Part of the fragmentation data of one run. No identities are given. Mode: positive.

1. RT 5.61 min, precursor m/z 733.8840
(126.0550,0.265)
(138.0548,0.129)
(144.0654,0.060)
(168.0656,0.095)
(172.1331,0.414)
(173.1362,0.042)
(186.0761,0.196)
(204.0866,1.000)
(205.0901,0.082)
(528.1928,0.124)

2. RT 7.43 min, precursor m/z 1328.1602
(126.0549,0.081)
(138.0549,0.043)
(168.0655,0.087)
(186.0760,0.090)
(204.0868,1.000)
(205.0905,0.083)
(300.1088,0.041)
(336.1299,0.075)
(366.1404,0.156)
(498.1837,0.075)
(528.1935,0.422)
(529.1976,0.088)
(624.2147,0.150)
(660.2366,0.096)

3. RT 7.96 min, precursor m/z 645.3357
(126.0548,0.274)
(138.0546,0.131)
(144.0651,0.068)
(168.0653,0.106)
(186.0758,0.183)
(204.0865,1.000)
(205.0899,0.092)
(366.1404,0.090)
(528.1932,0.110)

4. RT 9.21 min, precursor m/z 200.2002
(88.0754,0.034)
(159.0680,0.045)
(200.2004,1.000)

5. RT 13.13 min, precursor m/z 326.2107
(70.0648,0.048)
(95.0850,0.058)
(109.1005,0.049)
(126.0544,0.087)
(128.0698,0.054)
(130.0856,0.145)
(140.0699,0.178)
(154.0491,0.101)
(166.0853,0.111)
(308.2207,0.151)
(324.2521,1.000)
(326.2116,0.111)

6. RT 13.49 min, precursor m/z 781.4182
(128.0699,0.082)
(154.0492,0.074)
(161.1314,0.069)
(312.1951,0.052)
(370.2940,1.000)
(371.2976,0.234)
(380.2764,0.045)
(410.1313,0.213)
(411.1354,0.052)
(412.1295,0.218)
(413.1331,0.043)
(424.2661,0.043)

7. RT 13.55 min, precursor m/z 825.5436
(128.0698,0.288)
(140.0679,0.127)
(154.0488,0.252)
(161.1314,0.234)
(170.0800,0.085)
(172.0594,0.091)
(182.0799,0.154)
(184.0726,0.068)
(279.1924,0.068)
(312.1949,0.225)
(313.1980,0.110)
(330.2053,0.067)
(410.1315,0.175)
(411.1347,0.156)
(412.1299,1.000)
(413.1331,0.353)
(424.2657,0.946)
(425.2693,0.199)

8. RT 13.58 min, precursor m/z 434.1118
(126.0523,0.066)
(140.0694,0.117)
(154.0479,0.071)
(352.1871,0.431)
(353.1905,0.149)
(403.2947,0.118)
(432.1137,0.793)
(434.1118,1.000)

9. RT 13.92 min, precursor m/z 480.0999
(352.1867,0.198)
(353.1896,0.051)
(480.0995,1.000)

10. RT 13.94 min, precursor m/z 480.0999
(352.1874,0.229)
(480.1002,1.000)

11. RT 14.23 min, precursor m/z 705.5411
(128.0699,0.056)
(154.0489,0.054)
(184.0726,0.108)
(304.2264,0.041)
(322.2367,0.558)
(323.2401,0.112)
(366.2995,0.085)
(384.3097,1.000)
(385.3132,0.232)

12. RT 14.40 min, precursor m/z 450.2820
(126.0527,0.081)
(152.0691,0.021)
(154.0475,0.029)
(450.2816,1.000)

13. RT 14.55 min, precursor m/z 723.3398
(104.0701,0.020)
(184.0723,0.344)
(185.0754,0.020)
(189.0304,0.018)
(245.0930,0.038)
(310.2368,0.042)
(323.1371,0.041)
(393.1797,0.022)
(401.2084,0.034)
(402.2099,0.018)
(414.2849,0.036)
(423.1898,0.054)
(720.5886,0.042)
(721.5918,0.021)
(723.3385,1.000)

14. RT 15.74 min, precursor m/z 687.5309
(338.2682,1.000)
(339.2716,0.218)
(350.2682,0.368)
(351.2718,0.082)

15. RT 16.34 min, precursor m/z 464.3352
(462.3552,1.000)
(464.3347,0.729)

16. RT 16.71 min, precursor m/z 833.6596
(184.0727,0.221)
(464.3343,1.000)
(465.3376,0.279)
(466.3407,0.043)

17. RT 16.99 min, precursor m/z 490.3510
(104.0705,0.074)
(490.3502,1.000)

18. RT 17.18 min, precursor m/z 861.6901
(184.0727,0.143)
(478.3495,1.000)
(479.3532,0.287)
(480.3558,0.047)

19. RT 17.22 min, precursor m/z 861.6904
(184.0728,0.287)
(478.3498,1.000)
(479.3532,0.298)
(480.3562,0.048)

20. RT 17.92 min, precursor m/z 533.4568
(281.1746,0.141)
(533.4564,1.000)

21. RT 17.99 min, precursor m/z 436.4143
(434.3598,1.000)
(436.4141,0.381)

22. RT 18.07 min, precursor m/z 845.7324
(184.0724,0.442)
(434.3596,1.000)
(435.3631,0.265)

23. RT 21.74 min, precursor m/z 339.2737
(126.0549,0.638)
(128.0711,0.200)
(140.0705,0.500)
(152.0708,0.347)
(166.0858,0.230)
(321.3160,0.195)
(339.2724,1.000)

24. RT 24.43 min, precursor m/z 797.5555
(85.1016,0.044)
(168.0794,0.067)
(184.0733,1.000)
(185.0767,0.045)
(537.5251,0.389)
(538.5284,0.144)

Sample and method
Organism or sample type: Melophlus (sponge)
Preparation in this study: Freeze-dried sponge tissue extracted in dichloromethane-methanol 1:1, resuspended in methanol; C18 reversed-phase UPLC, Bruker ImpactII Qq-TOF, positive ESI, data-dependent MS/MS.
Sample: setting: Guam; method: C18 reversed phase, positive ESI, Bruker ImpactII Qq-TOF; extract: dichloromethane-methanol (1:1); material: frozen sponge tissue
Dataset: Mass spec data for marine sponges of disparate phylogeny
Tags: Marine sponge, Natural products
MassIVE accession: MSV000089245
